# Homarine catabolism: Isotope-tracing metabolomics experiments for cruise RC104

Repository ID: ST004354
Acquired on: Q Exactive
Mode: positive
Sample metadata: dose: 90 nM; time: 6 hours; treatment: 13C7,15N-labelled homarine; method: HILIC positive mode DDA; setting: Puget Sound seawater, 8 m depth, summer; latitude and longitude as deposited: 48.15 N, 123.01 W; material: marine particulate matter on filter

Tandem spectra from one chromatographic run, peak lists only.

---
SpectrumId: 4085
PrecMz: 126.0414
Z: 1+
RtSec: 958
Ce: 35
MZ: [102.0223, 103.0255, 120.0327, 101.0256, 121.0152, 121.0360, 119.0359, 85.0514, 84.9275]
int: [100, 76, 76, 73, 70, 68, 63, 45, 16]

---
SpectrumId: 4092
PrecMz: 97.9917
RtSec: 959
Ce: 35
MZ: [56.9656]
int: [100]

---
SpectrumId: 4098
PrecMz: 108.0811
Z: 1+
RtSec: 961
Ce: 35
MZ: [108.0811, 56.9230, 96.0933, 103.1147]
int: [100, 2, 2, 2]

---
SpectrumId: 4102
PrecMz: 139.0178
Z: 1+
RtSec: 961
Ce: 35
MZ: [56.9655, 134.0123, 116.0021, 97.9917, 113.8799, 75.0473, 66.8948, 132.9469, 121.9899]
int: [100, 24, 13, 12, 9, 9, 9, 8, 8]

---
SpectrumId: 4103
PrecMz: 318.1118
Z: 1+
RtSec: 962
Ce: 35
MZ: [313.1064, 295.0959, 290.0905, 248.0438, 254.0334, 289.9243, 270.0642, 272.0439, 272.0801, 318.1115]
int: [100, 79, 72, 43, 24, 19, 19, 17, 17, 16]

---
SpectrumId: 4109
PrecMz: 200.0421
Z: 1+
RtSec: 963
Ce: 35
MZ: [194.9249, 177.0262, 154.0106, 176.9803, 135.9999, 159.0159, 150.9766, 194.9871, 127.1367, 74.0972]
int: [100, 96, 88, 84, 63, 57, 43, 42, 27, 27]

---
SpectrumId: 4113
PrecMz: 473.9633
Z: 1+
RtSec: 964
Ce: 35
MZ: [72.9111, 181.1211, 270.0446, 379.0489]
int: [100, 95, 89, 87]

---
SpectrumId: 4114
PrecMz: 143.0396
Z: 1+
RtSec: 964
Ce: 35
MZ: [120.0238, 97.0080, 138.0344, 137.9982, 100.1125, 143.0396, 119.9879, 78.9977, 60.9872, 95.0495]
int: [100, 21, 17, 17, 10, 9, 8, 5, 4, 4]

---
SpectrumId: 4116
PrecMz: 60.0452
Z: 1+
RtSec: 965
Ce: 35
MZ: [60.0452, 60.0645, 60.0582]
int: [100, 95, 33]

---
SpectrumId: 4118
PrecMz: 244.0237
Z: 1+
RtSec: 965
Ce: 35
MZ: [197.9919, 179.9812, 100.0248, 118.0352, 221.0079, 202.9973, 215.9565, 233.9669, 238.9725, 238.9348]
int: [100, 46, 35, 26, 22, 20, 20, 17, 15, 9]

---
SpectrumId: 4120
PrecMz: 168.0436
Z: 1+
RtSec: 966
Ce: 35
MZ: [145.0278, 102.0223, 120.0327, 163.0383, 122.0119, 140.0223, 168.0437, 163.0199, 84.0120, 143.0485]
int: [100, 77, 65, 41, 30, 15, 14, 8, 6, 6]

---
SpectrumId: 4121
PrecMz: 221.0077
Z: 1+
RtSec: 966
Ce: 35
MZ: [194.9403, 197.9916, 174.9844, 100.0247, 198.0011, 118.0351, 179.9815, 174.9923, 162.0996, 216.8403]
int: [100, 84, 72, 49, 46, 41, 39, 35, 32, 31]

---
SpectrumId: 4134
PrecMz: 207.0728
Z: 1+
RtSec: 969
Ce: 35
MZ: [202.0230, 143.0302, 122.0664, 104.0562, 198.9705, 118.0351, 161.0409, 201.9849, 122.8408, 184.0124]
int: [100, 92, 49, 48, 45, 44, 42, 35, 34, 34]

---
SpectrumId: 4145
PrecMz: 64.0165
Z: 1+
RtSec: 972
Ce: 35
MZ: [64.0189, 50.1946, 51.4679, 58.3025, 61.6654]
int: [100, 65, 62, 60, 60]

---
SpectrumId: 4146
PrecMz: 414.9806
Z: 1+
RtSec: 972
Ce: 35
MZ: [119.0857, 56.9732, 72.0121, 200.2303, 90.8825]
int: [100, 36, 36, 33, 32]

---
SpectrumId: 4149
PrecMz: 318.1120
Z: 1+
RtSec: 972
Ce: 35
MZ: [313.1068, 290.0906, 295.0961, 248.0439, 254.0336, 270.0643, 272.0798, 318.1117, 288.0750, 289.9232]
int: [100, 76, 75, 54, 20, 18, 16, 15, 15, 14]

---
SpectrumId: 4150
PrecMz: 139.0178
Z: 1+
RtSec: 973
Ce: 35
MZ: [56.9656, 116.0022, 134.0127, 97.9918, 123.8699, 57.0338, 53.9583, 50.0070]
int: [100, 23, 14, 13, 10, 10, 10, 9]

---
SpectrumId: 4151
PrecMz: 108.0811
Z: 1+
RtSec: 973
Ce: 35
MZ: [108.0811, 64.0236, 89.0874]
int: [100, 2, 2]

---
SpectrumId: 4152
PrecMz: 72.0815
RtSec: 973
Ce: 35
MZ: [72.0815, 55.0550, 57.0581]
int: [100, 15, 5]

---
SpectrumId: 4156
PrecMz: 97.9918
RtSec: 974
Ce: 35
MZ: [56.9656]
int: [100]

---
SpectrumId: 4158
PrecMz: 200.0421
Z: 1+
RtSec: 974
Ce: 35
MZ: [177.0262, 176.9804, 194.9248, 154.0106, 135.9999, 159.0159, 194.9874, 150.9768, 113.1078, 174.9851]
int: [100, 76, 73, 58, 51, 50, 42, 40, 24, 17]

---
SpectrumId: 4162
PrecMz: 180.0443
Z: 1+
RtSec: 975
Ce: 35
MZ: [153.0094, 134.9989, 176.0254, 158.0149, 116.9886]
int: [100, 81, 50, 32, 4]

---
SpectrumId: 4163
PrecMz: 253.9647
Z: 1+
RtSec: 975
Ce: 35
MZ: [212.9383, 230.9490, 248.9460, 253.9645, 128.9535, 64.0119, 61.9955, 141.9338, 88.0265, 130.0783]
int: [100, 96, 31, 16, 6, 6, 6, 6, 6, 6]

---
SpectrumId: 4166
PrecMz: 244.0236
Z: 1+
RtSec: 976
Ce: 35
MZ: [197.9917, 179.9811, 100.0248, 118.0352, 221.0077, 202.9972, 233.9671, 238.9724, 215.9566, 238.9347]
int: [100, 40, 36, 26, 19, 18, 16, 15, 15, 11]

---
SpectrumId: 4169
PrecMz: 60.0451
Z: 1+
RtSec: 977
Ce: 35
MZ: [60.0452, 60.0645, 60.0582]
int: [100, 82, 28]

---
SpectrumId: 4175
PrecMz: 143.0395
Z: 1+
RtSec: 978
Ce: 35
MZ: [120.0238, 97.0081, 138.0341, 137.9983, 143.0396, 100.1124, 136.0455, 72.0816, 102.0222]
int: [100, 19, 14, 13, 10, 6, 5, 4, 4]

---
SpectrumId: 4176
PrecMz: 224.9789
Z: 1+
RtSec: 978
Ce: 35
MZ: [201.9632, 176.0255, 219.9737, 158.0150, 153.0095, 134.9990, 196.9579, 178.9473, 96.0813, 224.9785]
int: [100, 73, 60, 55, 49, 45, 42, 36, 18, 14]

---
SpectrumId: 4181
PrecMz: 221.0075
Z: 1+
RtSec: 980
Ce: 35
MZ: [194.9404, 197.9916, 174.9848, 198.0010, 162.0993, 179.9816, 215.0894, 100.0248, 174.9918, 118.0351]
int: [100, 93, 89, 65, 37, 37, 35, 35, 32, 32]

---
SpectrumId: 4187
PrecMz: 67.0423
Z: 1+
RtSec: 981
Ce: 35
MZ: [67.0424, 51.6670, 59.3770]
int: [100, 82, 70]

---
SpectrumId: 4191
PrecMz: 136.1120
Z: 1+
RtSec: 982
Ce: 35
MZ: [136.1121, 121.0889]
int: [100, 2]

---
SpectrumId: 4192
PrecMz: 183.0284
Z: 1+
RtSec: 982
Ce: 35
MZ: [155.0068, 136.9964, 178.0229, 160.0123, 135.9997, 154.0100, 110.0717]
int: [100, 81, 52, 30, 5, 5, 4]

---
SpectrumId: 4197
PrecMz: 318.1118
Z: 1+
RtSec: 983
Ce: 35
MZ: [313.1066, 290.0905, 295.0961, 248.0438, 254.0327, 289.9248, 270.0648, 288.0750, 318.1120, 272.0795]
int: [100, 72, 65, 42, 23, 18, 17, 15, 15, 15]

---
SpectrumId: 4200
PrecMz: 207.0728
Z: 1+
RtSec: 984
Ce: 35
MZ: [143.0303, 202.0230, 100.0247, 161.0406, 198.9704, 104.0558, 184.0119, 105.1420, 118.0350, 122.0658]
int: [100, 62, 40, 34, 31, 31, 24, 21, 19, 19]

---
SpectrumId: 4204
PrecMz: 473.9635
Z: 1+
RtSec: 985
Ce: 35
MZ: [214.2661, 301.9755, 272.0246, 272.9474, 385.2743, 299.9648, 100.9216, 158.9552, 57.0474, 130.9942]
int: [100, 86, 51, 48, 38, 38, 38, 36, 34, 34]

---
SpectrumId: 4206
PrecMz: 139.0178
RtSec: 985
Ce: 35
MZ: [56.9655, 134.0123, 116.0018, 97.9916, 95.8624, 66.8833]
int: [100, 28, 23, 14, 12, 11]

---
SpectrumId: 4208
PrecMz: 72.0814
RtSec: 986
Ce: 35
MZ: [72.0815, 55.0550, 57.0581]
int: [100, 16, 5]

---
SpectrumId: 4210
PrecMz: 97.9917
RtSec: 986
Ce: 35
MZ: [56.9656]
int: [100]

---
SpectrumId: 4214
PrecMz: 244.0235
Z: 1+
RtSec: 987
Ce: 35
MZ: [197.9919, 179.9812, 100.0248, 118.0352, 221.0077, 238.9726, 233.9669, 215.9563, 202.9972, 238.9346]
int: [100, 40, 34, 30, 21, 21, 20, 19, 18, 17]

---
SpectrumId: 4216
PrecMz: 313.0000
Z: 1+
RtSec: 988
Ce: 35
MZ: [91.0548, 149.0235, 176.0258, 158.0149, 289.9403, 301.9992, 153.0097, 134.9989, 181.0305, 181.9861]
int: [100, 31, 30, 29, 19, 17, 16, 13, 11, 11]

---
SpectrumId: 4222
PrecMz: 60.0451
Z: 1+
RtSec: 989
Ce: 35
MZ: [60.0452, 60.0645, 60.0582]
int: [100, 79, 27]

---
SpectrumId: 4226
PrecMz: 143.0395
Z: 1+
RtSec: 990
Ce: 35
MZ: [120.0238, 97.0081, 137.9981, 138.0342, 143.0396, 100.1125, 119.9876, 102.0135, 95.0495]
int: [100, 24, 9, 9, 7, 6, 5, 5, 4]

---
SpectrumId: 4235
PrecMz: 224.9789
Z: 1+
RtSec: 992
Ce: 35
MZ: [201.9631, 176.0255, 219.9736, 158.0149, 153.0095, 134.9990, 196.9578, 178.9470, 96.0812, 208.1809]
int: [100, 79, 55, 52, 52, 48, 39, 35, 20, 14]

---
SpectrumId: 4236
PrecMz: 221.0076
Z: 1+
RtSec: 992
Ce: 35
MZ: [194.9406, 174.9844, 197.9917, 198.0012, 174.9922, 156.9808, 162.0996, 179.9820, 212.9506, 100.0248]
int: [100, 83, 55, 48, 33, 31, 29, 27, 25, 23]

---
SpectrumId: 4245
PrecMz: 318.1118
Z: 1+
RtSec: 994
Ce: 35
MZ: [313.1066, 290.0906, 295.0958, 248.0437, 254.0329, 270.0647, 289.9246, 288.0746, 272.0798, 318.1119]
int: [100, 74, 66, 41, 21, 19, 16, 15, 15, 14]

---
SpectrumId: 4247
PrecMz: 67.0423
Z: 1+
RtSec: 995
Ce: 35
MZ: [67.0425, 51.4377, 52.1804, 60.1031]
int: [100, 66, 65, 56]

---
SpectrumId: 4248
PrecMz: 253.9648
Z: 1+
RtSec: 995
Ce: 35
MZ: [230.9491, 212.9384, 248.9467, 249.0782, 253.9648, 231.0688, 226.9719, 64.0769, 213.0575, 181.8602]
int: [100, 99, 31, 19, 18, 10, 7, 7, 7, 6]

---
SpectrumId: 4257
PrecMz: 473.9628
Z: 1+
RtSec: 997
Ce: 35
MZ: [219.0704, 290.9567, 107.0365, 335.1146, 468.8573, 446.5238, 379.0638]
int: [100, 43, 25, 24, 24, 23, 22]

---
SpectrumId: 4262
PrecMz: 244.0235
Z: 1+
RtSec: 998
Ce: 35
MZ: [197.9918, 179.9810, 100.0247, 221.0076, 118.0352, 238.9728, 202.9972, 215.9564, 233.9670, 238.9347]
int: [100, 45, 34, 25, 25, 18, 18, 17, 17, 11]

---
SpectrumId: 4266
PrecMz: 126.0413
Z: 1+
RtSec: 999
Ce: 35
MZ: [103.0257, 101.0255, 102.0222, 120.0326, 121.0152, 85.0515, 121.0361, 119.0358, 100.0252, 64.0395]
int: [100, 84, 73, 72, 65, 56, 54, 47, 24, 22]

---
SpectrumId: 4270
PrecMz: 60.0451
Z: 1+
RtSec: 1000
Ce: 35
MZ: [60.0452, 60.0645, 60.0582]
int: [100, 76, 26]

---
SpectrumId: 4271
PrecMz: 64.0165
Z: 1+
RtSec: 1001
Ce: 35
MZ: [64.0189, 55.0789, 60.9970, 62.0519]
int: [100, 62, 59, 55]

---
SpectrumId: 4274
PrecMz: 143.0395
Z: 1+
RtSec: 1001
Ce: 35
MZ: [120.0238, 97.0081, 138.0343, 137.9981, 143.0396, 100.1124]
int: [100, 21, 13, 9, 9, 6]

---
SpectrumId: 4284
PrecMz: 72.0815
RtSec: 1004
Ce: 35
MZ: [72.0814, 55.0550, 57.0580]
int: [100, 16, 6]

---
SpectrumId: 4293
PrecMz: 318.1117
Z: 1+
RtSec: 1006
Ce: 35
MZ: [313.1065, 290.0905, 295.0959, 248.0438, 254.0332, 270.0643, 288.0746, 272.0797, 272.0435, 230.0331]
int: [100, 81, 69, 50, 22, 18, 18, 17, 16, 16]

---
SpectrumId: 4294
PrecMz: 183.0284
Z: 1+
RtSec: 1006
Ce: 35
MZ: [155.0068, 136.9964, 178.0228, 160.0123]
int: [100, 80, 54, 30]

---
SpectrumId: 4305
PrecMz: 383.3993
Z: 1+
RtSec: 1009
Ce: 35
MZ: [219.0620, 266.9576, 290.9266, 193.1337, 308.9351, 310.9059, 334.9081, 247.2191, 198.8995, 246.8433]
int: [100, 57, 43, 36, 33, 29, 25, 23, 23, 23]

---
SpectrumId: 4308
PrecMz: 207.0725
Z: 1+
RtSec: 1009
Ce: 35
MZ: [143.0302, 202.0227, 104.0561, 100.0250, 198.9705, 161.0409, 180.9610, 95.9975, 120.9904, 184.0118]
int: [100, 60, 33, 33, 28, 28, 22, 22, 21, 21]

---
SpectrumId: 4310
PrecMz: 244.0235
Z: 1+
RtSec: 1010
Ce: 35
MZ: [197.9919, 179.9812, 100.0248, 118.0352, 215.9563, 233.9672, 221.0077, 202.9971, 238.9726, 238.9344]
int: [100, 40, 30, 29, 24, 20, 20, 16, 16, 13]

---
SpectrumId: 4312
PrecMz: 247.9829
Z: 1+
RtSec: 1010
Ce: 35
MZ: [178.0140, 154.9981, 173.0086, 224.9440, 219.1374, 206.9339, 198.9879, 136.9877, 202.0228, 180.9774]
int: [100, 96, 32, 20, 15, 12, 8, 8, 8, 8]

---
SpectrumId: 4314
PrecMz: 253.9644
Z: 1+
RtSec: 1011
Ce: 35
MZ: [230.9488, 212.9381, 248.9464, 253.9649, 249.0782, 208.1890, 103.0634]
int: [100, 94, 28, 18, 16, 6, 5]

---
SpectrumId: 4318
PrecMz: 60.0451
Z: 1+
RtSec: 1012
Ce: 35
MZ: [60.0452, 60.0645, 60.0582]
int: [100, 70, 24]

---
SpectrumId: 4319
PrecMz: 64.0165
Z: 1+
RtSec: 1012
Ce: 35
MZ: [55.5381, 64.0191, 61.4880, 60.6622, 59.9097]
int: [100, 94, 85, 84, 73]

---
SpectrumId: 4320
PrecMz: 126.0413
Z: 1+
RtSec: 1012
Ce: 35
MZ: [121.0151, 102.0222, 103.0255, 120.0327, 101.0254, 121.0360, 119.0358, 85.0514, 95.8919, 121.0296]
int: [100, 97, 79, 60, 56, 49, 35, 26, 16, 15]

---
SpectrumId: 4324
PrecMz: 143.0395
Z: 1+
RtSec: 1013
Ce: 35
MZ: [120.0238, 97.0080, 138.0340, 143.0398, 137.9981, 100.1125, 119.9878]
int: [100, 22, 11, 10, 8, 5, 4]

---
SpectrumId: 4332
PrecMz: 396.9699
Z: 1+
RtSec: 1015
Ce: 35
MZ: [216.0055, 234.0162, 368.8878, 192.9897, 93.0717, 210.9993, 386.8982, 235.9061, 121.0154, 129.0338]
int: [100, 86, 77, 76, 58, 58, 55, 55, 52, 49]

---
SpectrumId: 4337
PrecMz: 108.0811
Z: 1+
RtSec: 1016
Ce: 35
MZ: [108.0811, 98.9040, 73.0589]
int: [100, 3, 2]

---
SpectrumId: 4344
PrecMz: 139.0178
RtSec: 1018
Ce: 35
MZ: [56.9656, 116.0023, 134.0125, 97.9916, 66.9299, 131.0000, 81.0396, 66.9321, 124.1001, 84.0093]
int: [100, 19, 18, 18, 14, 11, 11, 11, 10, 10]

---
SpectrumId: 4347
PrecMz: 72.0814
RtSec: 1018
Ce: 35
MZ: [72.0815, 55.0550, 57.0581]
int: [100, 15, 5]

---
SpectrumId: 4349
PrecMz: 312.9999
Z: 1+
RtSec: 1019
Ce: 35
MZ: [91.0547, 215.9886, 176.0257, 149.0232, 158.0150, 199.0414, 286.9055, 304.9172, 181.0308, 153.0096]
int: [100, 94, 44, 35, 29, 27, 17, 15, 14, 13]

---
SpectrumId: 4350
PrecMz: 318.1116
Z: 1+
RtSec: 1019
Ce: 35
MZ: [313.1063, 290.0904, 295.0958, 248.0437, 254.0330, 272.0435, 270.0640, 318.1116, 272.0796, 289.9244]
int: [100, 88, 79, 50, 24, 20, 20, 18, 17, 17]

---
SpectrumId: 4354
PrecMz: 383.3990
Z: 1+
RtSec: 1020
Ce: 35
MZ: [218.1275, 266.9577, 218.1142, 290.9256, 357.8912, 316.8741, 79.0248, 292.8965, 332.9215, 316.9059]
int: [100, 56, 49, 40, 29, 26, 26, 25, 24, 24]

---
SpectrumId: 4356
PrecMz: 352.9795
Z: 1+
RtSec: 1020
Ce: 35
MZ: [192.9892, 210.9998, 216.0054, 234.0154, 227.0011, 302.9244, 316.1129, 226.9897, 250.7648, 213.2603]
int: [100, 98, 95, 47, 39, 35, 34, 34, 30, 30]

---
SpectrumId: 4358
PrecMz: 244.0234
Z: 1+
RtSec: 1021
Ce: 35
MZ: [197.9918, 100.0248, 179.9809, 118.0351, 238.9725, 221.0078, 233.9667, 202.9971, 238.9345, 215.9560]
int: [100, 41, 40, 26, 23, 21, 19, 17, 16, 15]

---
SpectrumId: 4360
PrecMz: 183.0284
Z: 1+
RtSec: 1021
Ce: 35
MZ: [155.0069, 136.9964, 178.0228, 160.0123, 154.0104, 183.0286, 136.0000]
int: [100, 75, 52, 28, 4, 4, 4]

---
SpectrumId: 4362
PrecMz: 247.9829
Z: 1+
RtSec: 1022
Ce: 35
MZ: [178.0141, 154.9981, 173.0088, 224.9446, 198.9881, 203.9931, 206.9337, 198.9708, 201.0303, 221.9538]
int: [100, 81, 28, 13, 10, 10, 9, 8, 7, 6]

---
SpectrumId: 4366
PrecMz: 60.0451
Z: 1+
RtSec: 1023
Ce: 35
MZ: [60.0451, 60.0645, 60.0582]
int: [100, 62, 20]

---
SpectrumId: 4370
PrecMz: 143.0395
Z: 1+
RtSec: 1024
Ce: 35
MZ: [120.0238, 97.0081, 138.0343, 137.9980, 143.0396, 100.1124]
int: [100, 19, 12, 8, 7, 5]

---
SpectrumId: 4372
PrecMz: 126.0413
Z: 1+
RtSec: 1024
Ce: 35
MZ: [102.0223, 120.0329, 121.0153, 101.0255, 121.0359, 103.0255, 119.0360, 85.0514, 78.9441, 124.0853]
int: [100, 98, 68, 66, 53, 49, 49, 39, 18, 15]

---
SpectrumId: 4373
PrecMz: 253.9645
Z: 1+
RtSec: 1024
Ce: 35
MZ: [230.9491, 212.9383, 248.9459, 253.9653, 219.2030, 219.2149, 197.7946, 70.9062, 65.0081]
int: [100, 97, 34, 15, 13, 10, 5, 5, 5]

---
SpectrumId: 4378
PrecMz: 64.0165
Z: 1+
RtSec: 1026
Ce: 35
MZ: [61.3797, 61.5394, 50.6528]
int: [100, 87, 85]

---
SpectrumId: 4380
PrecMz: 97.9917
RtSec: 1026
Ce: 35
MZ: [56.9655]
int: [100]

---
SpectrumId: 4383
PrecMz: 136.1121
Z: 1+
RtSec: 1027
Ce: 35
MZ: [136.1121, 121.0887]
int: [100, 2]

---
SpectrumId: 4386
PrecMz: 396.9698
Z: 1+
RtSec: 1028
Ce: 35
MZ: [216.0054, 192.9895, 211.0003, 370.8984, 234.0163, 247.0071, 226.9982, 96.9183, 57.0867, 72.9828]
int: [100, 95, 78, 69, 57, 42, 41, 39, 39, 38]

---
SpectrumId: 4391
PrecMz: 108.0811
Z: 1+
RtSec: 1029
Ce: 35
MZ: [108.0811, 66.4996, 66.4573, 83.0794, 72.3000, 66.5297, 100.2912, 72.2747]
int: [100, 3, 2, 2, 2, 2, 2, 2]

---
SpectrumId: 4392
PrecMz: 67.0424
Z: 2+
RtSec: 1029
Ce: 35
MZ: [67.0424, 75.7532, 63.9960, 71.3951, 115.8733]
int: [100, 89, 82, 76, 74]

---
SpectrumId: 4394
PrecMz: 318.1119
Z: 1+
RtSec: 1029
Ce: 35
MZ: [313.1065, 290.0906, 295.0959, 248.0438, 254.0333, 288.0748, 272.0797, 270.0647, 289.9237, 318.1112]
int: [100, 83, 71, 44, 21, 20, 19, 17, 15, 13]

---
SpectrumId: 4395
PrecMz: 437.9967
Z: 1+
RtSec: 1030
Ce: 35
MZ: [274.9607, 218.0542, 218.0670, 432.8853, 82.9117, 291.7180, 344.9645, 108.0817, 372.8233, 246.0705]
int: [100, 63, 56, 31, 24, 23, 22, 22, 22, 20]

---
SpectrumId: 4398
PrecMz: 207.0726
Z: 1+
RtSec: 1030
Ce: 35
MZ: [143.0301, 104.0561, 202.0228, 100.0248, 198.9710, 122.0665, 161.0406, 201.9853, 64.0839, 174.8370]
int: [100, 62, 51, 46, 35, 34, 34, 29, 24, 23]

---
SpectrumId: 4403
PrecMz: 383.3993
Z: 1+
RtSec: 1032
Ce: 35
MZ: [214.2461, 266.9573, 290.9269, 193.1333, 214.1338, 308.1020, 190.9563, 144.8962]
int: [100, 10, 9, 9, 8, 8, 7, 6]

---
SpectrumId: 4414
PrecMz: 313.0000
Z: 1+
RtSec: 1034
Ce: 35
MZ: [91.0548, 176.0257, 149.0236, 158.0152, 289.9409, 199.0419, 304.9169, 286.9078, 307.9375, 85.8742]
int: [100, 41, 38, 25, 21, 16, 16, 13, 12, 11]

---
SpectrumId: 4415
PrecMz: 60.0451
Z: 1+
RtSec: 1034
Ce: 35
MZ: [60.0452, 60.0645, 60.0582]
int: [100, 53, 17]

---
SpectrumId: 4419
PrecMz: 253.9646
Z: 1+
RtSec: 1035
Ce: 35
MZ: [212.9385, 230.9490, 248.9461, 220.0265, 253.9651, 232.2373, 57.9678, 223.1561, 59.8923]
int: [100, 98, 33, 20, 12, 6, 6, 5, 5]

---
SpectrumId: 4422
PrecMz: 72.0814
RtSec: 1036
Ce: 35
MZ: [72.0815, 55.0550, 57.0581]
int: [100, 17, 6]

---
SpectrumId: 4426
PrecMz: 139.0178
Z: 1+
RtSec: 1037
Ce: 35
MZ: [56.9656, 116.0021, 134.0126, 97.9920, 90.9412, 78.9008, 127.1249, 111.0044, 62.9708]
int: [100, 22, 20, 18, 12, 11, 11, 11, 10]

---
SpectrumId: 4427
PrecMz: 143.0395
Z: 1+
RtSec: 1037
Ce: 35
MZ: [120.0239, 97.0081, 138.0343, 143.0397, 137.9982, 100.1126]
int: [100, 18, 13, 11, 8, 5]

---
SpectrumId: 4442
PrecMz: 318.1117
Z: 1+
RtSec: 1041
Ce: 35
MZ: [313.1066, 290.0906, 295.0960, 248.0439, 214.8641, 254.0330, 272.0434, 288.0748, 270.0642, 318.1112]
int: [100, 81, 69, 45, 29, 25, 20, 17, 16, 16]

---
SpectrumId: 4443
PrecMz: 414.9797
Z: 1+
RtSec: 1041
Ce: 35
MZ: [119.0856, 274.9495, 251.9801, 247.2993, 105.9225, 409.7258, 55.9953, 136.1644]
int: [100, 46, 40, 29, 27, 25, 23, 23]

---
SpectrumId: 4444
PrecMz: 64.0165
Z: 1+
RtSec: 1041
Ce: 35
MZ: [57.2723, 53.7736]
int: [100, 97]

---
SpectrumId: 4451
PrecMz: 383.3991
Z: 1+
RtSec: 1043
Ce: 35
MZ: [215.0304, 266.9580, 290.9276, 193.1336, 267.9589, 334.9091, 292.8945, 310.9051, 223.1674, 356.9756]
int: [100, 20, 19, 13, 13, 13, 12, 12, 11, 11]

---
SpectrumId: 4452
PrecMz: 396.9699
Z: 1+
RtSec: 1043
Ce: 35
MZ: [370.8974, 234.0157, 210.9993, 192.9895, 216.0052, 368.8872, 190.9794, 303.8427, 213.9293]
int: [100, 77, 58, 57, 56, 52, 40, 37, 36]
